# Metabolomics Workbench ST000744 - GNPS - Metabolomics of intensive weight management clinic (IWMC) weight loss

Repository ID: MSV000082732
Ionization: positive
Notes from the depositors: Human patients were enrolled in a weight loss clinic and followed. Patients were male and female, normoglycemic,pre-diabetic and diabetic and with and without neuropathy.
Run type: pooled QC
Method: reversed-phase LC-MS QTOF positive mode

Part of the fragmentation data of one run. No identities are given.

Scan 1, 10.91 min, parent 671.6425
303.2282|6 369.3511|30 370.3564|85 371.3584|100 372.3621|46
671.6409|53

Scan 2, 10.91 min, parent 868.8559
579.5340|27 580.5389|87 581.5421|100

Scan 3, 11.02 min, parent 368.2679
88.1120|100 89.1154|51 90.1178|8 368.2691|68

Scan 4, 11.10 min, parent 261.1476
88.1149|21 98.9742|100 99.9828|45 109.0997|21 140.0009|6
141.0039|36 148.0846|12 159.0300|19 159.9966|26 160.0359|26
242.9810|28

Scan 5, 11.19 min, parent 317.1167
88.1101|5 98.9741|2 102.0923|1 165.0882|2 254.2121|1
256.9628|16 257.2524|1 282.2171|2 299.1553|3 300.2646|9
317.1137|100

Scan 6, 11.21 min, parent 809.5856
184.0755|9 185.0724|1 369.3455|3 405.2242|11 549.5401|7
550.5156|3 563.5405|2 604.5418|3 626.5205|5 749.5955|2
749.6882|8 750.5103|5 750.5216|4 750.5510|4 750.5636|4
792.6578|4 792.7916|4 809.5895|100

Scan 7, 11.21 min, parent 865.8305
564.5296|7 565.5629|11 566.5367|20 566.5676|12 577.5207|11
578.5115|7 578.5318|11 591.5256|8 591.5635|12 592.5432|25
592.5779|32 597.5090|7 606.5592|10 622.6430|7 780.5341|12
805.6086|8 848.8042|10 865.8234|100

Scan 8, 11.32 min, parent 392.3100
149.0228|100 150.0260|51 167.0335|13 168.0367|6 279.1576|5
280.1616|7

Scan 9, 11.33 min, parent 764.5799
102.1265|6 184.0741|1 521.4566|1 579.5357|14 623.4956|3
705.0331|1 705.5166|1 728.4916|1 728.5135|1 747.5104|1
764.5770|100

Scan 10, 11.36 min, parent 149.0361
65.0400|96 80.0264|5 93.0334|51 121.0279|100

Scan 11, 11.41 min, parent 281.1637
121.0276|4 149.0220|62 150.0259|82 151.0281|100 206.0886|8
207.0921|19 281.1656|23

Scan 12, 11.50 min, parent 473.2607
59.0626|13 88.1131|4 195.0410|2 301.1383|6 327.9344|3
378.9177|5 412.9668|3 413.2678|50 414.2632|3 415.2763|4
473.2659|100

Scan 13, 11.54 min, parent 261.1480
98.9753|100 99.9795|31 140.0018|9 142.0374|13 158.9984|18
201.0588|49 242.9742|29

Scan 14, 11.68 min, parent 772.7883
184.0720|3 475.5245|31 492.5539|4 571.6122|3 643.6379|3
755.7628|61 772.7924|100
